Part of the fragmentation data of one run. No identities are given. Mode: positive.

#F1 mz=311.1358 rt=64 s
mass|Int.
81.0405|5
85.0013|90
95.0237|4
107.0235|50
107.0605|5
110.0466|11
111.0177|10
125.0363|45
133.0383|5
135.0232|8
144.0824|21
153.0340|100
154.0374|7
172.9949|6
181.0634|4
195.0823|5
224.0456|5
231.0824|5
237.0614|93
241.0573|5
294.1473|5
311.1358|89

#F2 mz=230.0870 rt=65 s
mass|Int.
70.0365|1
84.0172|2
85.0009|2
86.0695|4
94.0407|2
95.0579|1
99.0181|1
100.0498|12
110.0350|1
110.0716|12
114.0309|4
116.0451|4
122.0371|3
138.0690|100
139.0731|7
140.0499|2
142.0275|2
166.0668|12
167.0704|1
168.0471|4
184.0782|12
185.0828|2

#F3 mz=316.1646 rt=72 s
mass|Int.
81.0418|21
85.0008|51
86.0693|9
107.0233|7
109.0392|46
125.0397|6
135.0595|6
137.0377|100
138.0440|11
144.0782|8
152.0851|5
153.0333|12
153.0759|7
190.1044|14
206.0321|9
218.1019|7
224.0441|7
236.1149|12
237.0587|10
239.0769|14
314.1468|10
316.1655|29

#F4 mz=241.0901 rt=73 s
mass|Int.
79.0262|9
83.0217|22
85.0010|100
94.9867|5
99.0173|5
105.0419|5
117.0462|6
131.0625|8
133.0773|6
135.0546|5
138.0733|5
139.0648|9
144.0799|11
149.0461|8
161.0793|8
167.0596|7
179.0618|5
183.0177|5
185.0625|17
223.0778|7
223.1329|5
239.0717|10

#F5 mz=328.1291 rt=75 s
mass|Int.
84.0173|2
85.0012|11
86.0691|2
95.0237|3
97.0023|6
105.0453|2
121.0042|4
130.0269|2
139.0169|21
144.0796|7
156.1164|3
181.0309|2
195.0417|2
197.0605|2
209.0341|3
223.0444|100
224.0478|8
227.0414|2
282.1708|2
285.2636|3
309.0876|2
328.1299|17

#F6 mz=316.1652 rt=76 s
mass|Int.
81.0420|5
84.0528|3
85.0013|49
86.0378|3
109.0407|39
110.0406|4
111.0197|4
137.0370|100
138.0407|12
144.0803|16
146.0277|5
153.0714|3
155.0492|10
156.0836|4
190.1040|3
191.0279|4
227.0373|5
228.1453|4
236.1120|4
257.0847|4
309.0934|4
316.1655|27

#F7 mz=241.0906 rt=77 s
mass|Int.
79.0280|4
81.0062|6
83.0217|11
85.0016|100
95.0230|6
101.0353|12
105.0429|6
119.0621|8
126.0318|4
135.0577|5
137.0356|5
139.0209|4
144.0813|11
151.0536|6
179.0557|4
183.0781|5
185.0614|7
195.0774|4
205.1166|4
223.0540|4
239.0733|7
241.0916|4

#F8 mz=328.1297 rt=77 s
mass|Int.
70.0367|3
85.0010|13
95.0248|3
97.0009|3
110.0462|4
131.0639|2
132.0835|3
139.0171|18
142.0668|2
144.0810|6
156.1169|2
156.9973|3
181.0316|3
191.0208|3
209.0288|7
223.0444|100
224.0486|5
225.0503|5
227.0413|4
282.1697|5
309.0927|3
328.1275|18

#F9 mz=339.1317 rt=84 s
mass|Int.
85.0003|4
110.0461|4
119.0657|4
168.0629|4
173.0804|4
175.0067|4
183.0601|4
191.0050|5
192.0853|5
201.0681|4
209.0359|4
225.0020|4
257.0537|4
271.0345|4
294.1675|7
339.1321|100

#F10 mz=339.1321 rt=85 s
mass|Int.
95.0581|5
120.0578|7
154.9789|5
156.9987|8
176.0801|6
181.1539|5
182.0611|6
185.0955|5
192.0524|5
265.1450|9
322.1163|5
339.1342|100

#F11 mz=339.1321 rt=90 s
mass|Int.
98.0395|4
142.0635|5
179.0535|5
197.0505|4
221.0744|4
237.0047|4
247.1310|4
251.0462|3
263.0849|3
265.0896|3
265.1435|3
291.0760|3
339.1324|100

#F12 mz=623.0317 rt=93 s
mass|Int.
269.9200|4
289.9308|5
290.9177|4
291.9312|4
331.9438|7
339.1322|4
351.9514|5
353.9492|4
393.9627|16
413.9718|11
415.9648|11
455.9834|15
457.9774|5
475.9884|15
477.9848|32
540.0040|82
541.0051|11
558.0138|27
623.0309|100

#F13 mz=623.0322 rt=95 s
mass|Int.
289.9322|6
331.9440|10
351.9497|6
393.9633|16
413.9663|9
415.9661|12
455.9831|19
457.9793|6
475.9872|18
477.9846|29
540.0037|87
541.0044|10
558.0137|29
623.0309|100

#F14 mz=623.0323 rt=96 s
mass|Int.
331.9445|5
351.9490|7
353.9451|4
393.9645|19
413.9709|10
415.9653|8
455.9815|14
475.9889|18
477.9858|25
540.0042|80
541.0076|8
558.0140|25
623.0312|100

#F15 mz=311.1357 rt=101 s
mass|Int.
105.0435|5
150.0342|4
172.9930|5
183.0811|5
189.0810|4
222.1400|4
235.0521|4
253.0701|4
263.0419|4
265.1783|7
309.1194|18
311.1354|100

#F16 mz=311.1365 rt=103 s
mass|Int.
98.9497|6
105.0456|5
118.0447|5
136.0392|5
176.9695|5
193.0703|9
220.1180|5
265.1793|7
292.1079|5
293.0896|5
309.1223|11
311.1346|100

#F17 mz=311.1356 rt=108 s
mass|Int.
110.0457|6
134.0717|4
156.0540|4
186.9884|4
195.0447|4
195.0839|4
197.0343|4
253.0654|4
266.1772|7
309.1221|12
311.1354|100

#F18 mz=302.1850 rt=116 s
mass|Int.
67.0243|4
81.0428|13
84.0547|3
85.0011|100
86.0045|4
93.0428|4
95.0271|3
95.0585|27
97.0396|17
99.0188|4
103.0177|3
105.0436|7
111.0190|4
121.0410|3
123.0565|24
141.0685|13
142.0641|3
144.0797|29
221.0675|3
225.0955|14
244.1402|7
302.1853|49

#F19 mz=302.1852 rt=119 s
mass|Int.
77.0118|2
79.0261|3
81.0420|13
85.0013|100
86.0052|3
86.0335|2
93.0442|2
95.0236|3
95.0590|18
96.0260|4
97.0373|14
105.0439|4
111.0221|3
123.0582|13
129.0468|3
131.0644|2
141.0686|11
144.0805|17
188.0530|2
225.0962|10
244.1440|4
302.1855|28

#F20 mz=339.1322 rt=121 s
mass|Int.
110.0494|3
111.0309|6
138.0217|3
161.0379|2
169.0290|3
175.0089|3
183.0485|3
191.0169|3
199.0150|3
204.0505|3
209.1155|3
337.1083|3
339.1315|100

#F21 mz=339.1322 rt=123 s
mass|Int.
95.0217|2
123.0566|2
125.0482|2
131.0632|2
155.0524|3
253.0546|2
339.1319|100

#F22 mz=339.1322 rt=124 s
mass|Int.
95.0591|3
120.0587|2
123.0557|2
139.0506|2
157.0416|3
183.0441|2
183.0838|2
187.0536|2
191.0203|2
192.0486|2
215.1089|2
250.1386|2
339.1322|100

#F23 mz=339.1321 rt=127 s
mass|Int.
111.0332|2
121.0406|2
129.0778|1
132.0570|2
157.0442|2
175.0100|2
178.0341|1
183.0452|2
208.0664|2
209.0301|3
209.1129|1
221.0336|2
309.0954|1
309.1235|2
339.1313|100

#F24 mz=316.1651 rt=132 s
mass|Int.
81.0423|10
84.0527|1
85.0013|44
86.0045|2
86.0693|1
91.0270|2
93.0429|2
109.0401|43
110.0441|2
119.0269|3
127.0522|3
137.0375|100
138.0408|7
139.0534|3
144.0801|14
155.0504|6
157.0658|7
211.0816|2
239.0770|7
257.0885|3
259.1023|1
316.1642|29

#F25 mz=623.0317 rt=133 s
mass|Int.
274.9223|4
331.9420|6
351.9520|8
353.9470|4
393.9644|14
413.9703|8
415.9670|11
455.9823|16
457.9754|5
475.9898|16
477.9858|33
540.0041|81
541.0074|9
558.0151|28
623.0314|100

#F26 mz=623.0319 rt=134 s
mass|Int.
287.9366|4
289.9333|6
291.9265|5
331.9436|6
351.9496|7
373.9543|4
393.9645|15
395.9599|4
413.9706|10
415.9662|9
455.9817|13
475.9897|16
477.9858|28
478.9847|4
540.0039|83
541.0048|7
558.0152|25
623.0320|100

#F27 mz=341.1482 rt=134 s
mass|Int.
123.0577|4
124.0513|4
128.0424|4
131.0641|5
151.0494|4
153.0398|3
154.9908|4
166.0673|6
177.0756|3
191.0948|4
193.0480|3
195.0813|3
202.0668|3
206.9910|3
227.0472|4
254.1564|4
263.1295|3
266.1775|5
280.1335|3
294.1765|4
339.1319|10
341.1469|100

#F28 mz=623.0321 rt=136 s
mass|Int.
331.9440|7
351.9510|6
353.9479|4
393.9638|16
395.9580|4
413.9720|11
415.9654|11
455.9829|14
457.9799|4
475.9898|15
477.9845|30
540.0039|79
541.0065|6
558.0155|24
559.0128|4
623.0314|100

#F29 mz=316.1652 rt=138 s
mass|Int.
79.0262|2
81.0421|14
85.0011|69
85.0374|2
86.0042|2
91.0273|4
93.0429|5
109.0403|38
110.0439|3
111.0548|2
119.0247|6
127.0525|3
129.0537|2
137.0375|100
138.0403|7
139.0530|5
144.0803|16
155.0498|5
157.0643|5
202.1273|2
239.0768|13
316.1650|30

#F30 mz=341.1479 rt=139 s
mass|Int.
91.0282|7
109.0448|5
111.0304|7
130.0280|5
154.0051|7
156.0589|7
157.0446|6
166.0666|6
170.1336|43
171.1366|12
203.0416|5
210.0372|7
228.0466|5
263.1219|7
265.0624|5
281.1364|6
283.0740|8
322.1188|11
323.1137|6
324.1674|5
339.1393|6
341.1473|100

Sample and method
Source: Cantharellus cascadensis
Acquired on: impact HD
Sample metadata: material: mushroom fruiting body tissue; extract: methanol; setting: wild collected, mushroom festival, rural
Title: Mount Pisgah Mushrooms 2019 Samples
